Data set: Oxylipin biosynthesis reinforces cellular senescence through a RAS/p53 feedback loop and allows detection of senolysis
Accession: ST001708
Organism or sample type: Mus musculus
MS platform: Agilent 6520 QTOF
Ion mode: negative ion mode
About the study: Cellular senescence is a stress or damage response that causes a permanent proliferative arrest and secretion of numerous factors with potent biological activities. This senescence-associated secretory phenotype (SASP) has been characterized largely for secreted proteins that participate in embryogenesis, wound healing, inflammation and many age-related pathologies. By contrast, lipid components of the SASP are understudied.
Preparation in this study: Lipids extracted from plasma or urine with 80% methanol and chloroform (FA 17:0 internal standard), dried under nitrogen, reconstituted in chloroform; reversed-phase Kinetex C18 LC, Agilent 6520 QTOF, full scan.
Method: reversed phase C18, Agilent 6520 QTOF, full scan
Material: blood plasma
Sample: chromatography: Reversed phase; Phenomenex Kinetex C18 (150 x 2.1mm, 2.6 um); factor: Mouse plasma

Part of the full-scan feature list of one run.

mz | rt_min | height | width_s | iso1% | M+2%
217.003 | 0.97 | 1.5e4 | 5 | - | -
194.987 | 0.97 | 5.3e3 | 8 | - | -
154.973 | 0.99 | 2.9e4 | 7 | 3 | 4
101.002 | 0.99 | 3.7e3 | 6 | - | -
237.091 | 1.01 | 7.3e4 | 5 | 10 | 6
79.958 | 1.01 | 1.1e4 | 4 | - | -
110.984 | 1.01 | 7.9e3 | 7 | - | -
106.981 | 1.01 | 3.3e3 | 4 | - | -
141.016 | 1.02 | 3.6e4 | 4 | - | -
319.094 | 1.02 | 6.0e3 | 5 | - | -
92.035 | 1.02 | 3.4e3 | 9 | - | -
170.948 | 1.02 | 3.2e3 | 6 | - | -
373.065 | 1.02 | 3.1e3 | 4 | - | -
92.031 | 1.04 | 4.9e3 | 6 | - | -
130.088 | 1.11 | 8.3e3 | 5 | - | -
982.994 | 1.13 | 3.5e3 | 7 | - | -
146.966 | 1.21 | 1.5e4 | 15 | - | -
197.963 | 1.46 | 1.1e4 | 23 | - | -
339.166 | 1.68 | 2.6e3 | 9 | - | -
141.017 | 1.93 | 5.7e3 | 7 | - | -
520.910 | 2.14 | 1.7e4 | 6 | 8 | -
384.936 | 2.14 | 1.0e4 | 12 | 8 | -
656.887 | 2.14 | 4.4e3 | 6 | - | -
383.193 | 2.15 | 3.5e3 | 9 | 15 | -
197.963 | 2.46 | 2.9e3 | 27 | - | -
204.970 | 2.83 | 7.8e3 | 13 | - | -
520.910 | 2.84 | 2.3e4 | 12 | 11 | -
384.936 | 2.84 | 1.9e4 | 7 | 7 | -
385.208 | 2.84 | 6.7e3 | 12 | - | -
656.884 | 2.84 | 6.5e3 | 9 | - | -
1035.993 | 2.84 | 6.0e3 | 18 | - | -
248.960 | 2.86 | 3.1e4 | 97 | 6 | 1
427.219 | 2.89 | 3.8e3 | 10 | 23 | -
792.860 | 2.94 | 2.6e3 | 10 | - | -
197.963 | 3.33 | 2.6e3 | 24 | - | -
194.988 | 3.60 | 2.8e3 | 48 | - | -
217.003 | 3.85 | 7.8e3 | 11 | - | -
168.989 | 3.85 | 3.1e3 | 7 | - | -
1033.988 | 3.95 | 1.3e5 | 9 | 23 | -
656.885 | 4.05 | 5.9e3 | 12 | 18 | -
520.910 | 4.11 | 2.1e4 | 13 | 10 | -
384.935 | 4.11 | 1.5e4 | 12 | 7 | -
430.237 | 4.11 | 3.7e3 | 15 | - | -
204.970 | 4.14 | 7.2e3 | 16 | - | -
429.234 | 4.16 | 1.7e4 | 18 | - | -
121.030 | 4.51 | 3.2e3 | 19 | - | -
256.236 | 4.68 | 2.8e3 | 234 | - | -
141.017 | 4.81 | 5.1e3 | 12 | - | -
1035.992 | 4.86 | 5.2e3 | 9 | - | -
197.961 | 4.95 | 2.7e3 | 6 | - | -
197.964 | 5.00 | 2.8e3 | 13 | - | -
141.017 | 5.17 | 5.0e3 | 8 | - | -
1035.993 | 5.33 | 5.2e3 | 25 | - | -
1033.988 | 5.42 | 1.3e5 | 15 | 22 | -
217.003 | 5.72 | 7.1e3 | 20 | - | -
194.989 | 5.92 | 2.7e3 | 11 | - | -
1035.992 | 5.99 | 5.8e3 | 20 | 14 | -
1033.988 | 6.13 | 1.3e5 | 7 | 23 | -
256.236 | 6.23 | 2.6e3 | 40 | - | -
473.260 | 6.33 | 2.3e4 | 24 | 23 | -
384.935 | 6.33 | 1.1e4 | 18 | - | -
520.910 | 6.43 | 1.7e4 | 15 | - | -
656.884 | 6.43 | 4.3e3 | 13 | - | -
194.989 | 7.49 | 3.2e3 | 8 | - | -
384.935 | 7.64 | 1.2e4 | 9 | - | -
154.974 | 7.66 | 2.3e4 | 11 | - | -
204.970 | 7.66 | 5.1e3 | 14 | - | -
110.984 | 7.67 | 6.4e3 | 9 | - | -
517.287 | 7.69 | 6.3e4 | 12 | 25 | 5
520.910 | 7.69 | 1.9e4 | 10 | 9 | -
656.884 | 7.69 | 4.1e3 | 12 | - | -
1035.992 | 7.74 | 6.0e3 | 14 | - | -
194.988 | 7.89 | 2.8e3 | 23 | - | -
561.313 | 8.10 | 7.7e4 | 9 | 26 | -
520.910 | 8.10 | 1.5e4 | 7 | - | -
384.935 | 8.10 | 1.1e4 | 7 | - | -
605.339 | 8.35 | 4.1e4 | 9 | 30 | -
649.366 | 8.55 | 1.8e4 | 9 | - | -
144.045 | 8.82 | 5.5e3 | 6 | - | -
197.963 | 8.94 | 3.3e3 | 15 | - | -
138.019 | 9.11 | 6.1e3 | 6 | - | -
108.022 | 9.12 | 2.8e3 | 9 | - | -
1035.994 | 9.36 | 5.9e3 | 18 | - | -
230.985 | 9.53 | 3.4e3 | 7 | - | -
194.988 | 10.47 | 3.2e3 | 135 | - | -
298.943 | 10.69 | 1.2e4 | 6 | 5 | -
197.962 | 11.16 | 3.8e3 | 24 | - | -
194.989 | 11.38 | 3.2e3 | 18 | - | -
329.176 | 11.68 | 1.0e4 | 7 | 19 | -
223.027 | 11.80 | 2.6e3 | 8 | - | -
578.347 | 12.34 | 4.5e3 | 6 | - | -
504.309 | 12.35 | 3.3e3 | 8 | - | -
1035.994 | 12.39 | 5.2e3 | 8 | - | -
170.944 | 12.47 | 2.9e3 | 58 | - | -
197.962 | 12.51 | 3.4e3 | 12 | - | -
217.003 | 12.54 | 4.6e3 | 14 | - | -
738.346 | 12.74 | 3.1e3 | 36 | 58 | -
727.592 | 12.76 | 6.4e3 | 20 | 63 | -
648.630 | 12.76 | 2.9e3 | 21 | 51 | -
642.575 | 12.76 | 2.9e3 | 9 | 33 | -
489.326 | 12.78 | 6.9e3 | 16 | - | -
743.623 | 12.79 | 4.2e4 | 24 | 64 | 30
683.583 | 12.79 | 3.2e4 | 33 | - | -
794.408 | 12.79 | 1.4e4 | 33 | 44 | -
655.552 | 12.79 | 1.3e4 | 36 | - | -
766.376 | 12.79 | 8.7e3 | 36 | 35 | -
1035.993 | 12.79 | 6.5e3 | 42 | - | -
850.470 | 12.79 | 4.4e3 | 33 | - | -
701.593 | 12.79 | 4.2e3 | 30 | 63 | -
773.634 | 12.79 | 4.2e3 | 33 | 63 | -
685.589 | 12.79 | 4.1e3 | 33 | - | -
858.619 | 12.79 | 3.2e3 | 39 | - | -
822.439 | 12.79 | 2.8e3 | 30 | 49 | 21
447.135 | 12.81 | 9.6e3 | 9 | 20 | -
641.573 | 12.81 | 4.4e3 | 26 | - | -
330.980 | 12.83 | 3.4e3 | 15 | - | -
490.329 | 12.83 | 2.6e3 | 13 | - | -
684.587 | 12.84 | 1.4e4 | 36 | - | -
656.555 | 12.84 | 5.5e3 | 33 | - | -
394.976 | 12.84 | 3.3e3 | 11 | - | -
293.176 | 12.89 | 9.5e3 | 6 | - | -
857.615 | 12.89 | 4.5e3 | 39 | - | -
407.171 | 12.89 | 4.3e3 | 21 | - | -
221.156 | 12.91 | 4.4e3 | 6 | 20 | -
236.105 | 12.91 | 3.9e3 | 13 | - | -
1033.988 | 12.94 | 1.5e5 | 49 | 23 | -
298.943 | 12.94 | 2.3e4 | 21 | 6 | -
708.650 | 12.94 | 2.8e3 | 39 | - | -
221.154 | 12.96 | 4.5e3 | 19 | - | -
186.104 | 13.11 | 9.1e3 | 14 | - | -
313.145 | 13.20 | 3.1e3 | 9 | 18 | -
200.119 | 13.52 | 5.3e3 | 11 | 18 | -
194.988 | 13.55 | 2.8e3 | 23 | - | -
380.976 | 13.57 | 5.5e3 | 12 | - | -
444.972 | 13.60 | 4.4e3 | 10 | - | -
213.149 | 13.60 | 2.9e3 | 17 | - | -
1035.992 | 13.65 | 6.3e3 | 12 | - | -
170.944 | 13.67 | 3.2e3 | 12 | - | -
226.979 | 13.75 | 3.4e3 | 16 | - | -
236.105 | 13.87 | 7.1e3 | 9 | 12 | -
221.154 | 13.89 | 8.9e3 | 6 | 14 | -
220.147 | 13.89 | 3.8e3 | 9 | - | -
293.175 | 13.90 | 1.6e4 | 8 | 15 | -
407.170 | 13.90 | 5.2e3 | 12 | 31 | -
194.988 | 13.95 | 3.2e3 | 9 | - | -
213.150 | 14.00 | 5.7e3 | 9 | - | -
520.910 | 14.16 | 4.8e3 | 31 | - | -
197.963 | 14.19 | 3.5e3 | 52 | - | -
509.237 | 14.26 | 3.1e3 | 21 | - | -
430.973 | 14.32 | 3.7e3 | 8 | 9 | -
395.243 | 14.36 | 3.8e3 | 18 | - | -
494.970 | 14.36 | 3.0e3 | 8 | - | -
255.079 | 14.43 | 1.3e4 | 17 | - | -
219.102 | 14.43 | 6.7e3 | 18 | - | -
175.112 | 14.44 | 5.3e3 | 15 | - | -
257.078 | 14.46 | 4.6e3 | 16 | - | -
239.130 | 14.56 | 5.1e3 | 30 | - | -
227.167 | 14.56 | 2.8e3 | 10 | - | -
374.245 | 14.64 | 3.7e3 | 21 | 34 | -
384.936 | 14.71 | 5.0e3 | 9 | - | -
488.237 | 14.71 | 2.8e3 | 24 | - | -
195.139 | 14.73 | 3.8e3 | 25 | - | -
293.174 | 14.76 | 2.9e3 | 26 | - | -
157.123 | 14.81 | 1.1e4 | 15 | - | -
416.022 | 14.81 | 9.0e3 | 15 | - | -
226.979 | 14.81 | 4.2e3 | 16 | - | -
499.172 | 14.86 | 9.3e3 | 18 | - | -
445.200 | 14.86 | 4.9e3 | 21 | - | -
297.156 | 14.88 | 2.7e3 | 18 | - | -
265.148 | 14.93 | 1.0e4 | 7 | 13 | -
96.960 | 14.95 | 3.3e3 | 9 | - | -
1035.993 | 14.96 | 6.7e3 | 14 | - | -
473.218 | 15.01 | 4.8e4 | 21 | - | -
576.329 | 15.01 | 3.3e3 | 12 | - | -
267.194 | 15.03 | 5.0e3 | 17 | 18 | -
297.153 | 15.03 | 3.6e3 | 16 | - | -
393.371 | 15.05 | 3.7e3 | 11 | - | -
181.158 | 15.05 | 2.8e3 | 14 | - | -
185.191 | 15.06 | 4.7e4 | 9 | - | -
229.180 | 15.06 | 2.0e4 | 9 | 14 | -
257.176 | 15.06 | 1.6e4 | 13 | - | -
474.221 | 15.06 | 1.4e4 | 21 | 22 | -
537.338 | 15.06 | 3.6e3 | 12 | 28 | -
183.175 | 15.08 | 6.6e4 | 14 | 13 | -
227.178 | 15.08 | 2.8e3 | 16 | - | -
83.012 | 15.08 | 2.6e3 | 22 | - | -
186.194 | 15.12 | 5.7e3 | 12 | - | -
339.181 | 15.12 | 3.7e3 | 7 | - | -
258.179 | 15.12 | 2.9e3 | 12 | - | -
249.150 | 15.17 | 2.8e3 | 22 | - | -
478.294 | 15.18 | 1.0e4 | 6 | 27 | -
321.174 | 15.22 | 3.4e4 | 7 | - | -
552.330 | 15.22 | 8.5e3 | 12 | - | -
256.235 | 15.23 | 3.4e3 | 23 | - | -
80.966 | 15.25 | 2.7e4 | 9 | - | -
322.177 | 15.27 | 6.3e3 | 9 | - | -
229.179 | 15.37 | 4.5e3 | 6 | - | -
226.979 | 15.42 | 4.3e3 | 17 | - | -
1034.991 | 15.47 | 3.6e4 | 27 | - | -
579.349 | 15.47 | 7.6e3 | 5 | - | -
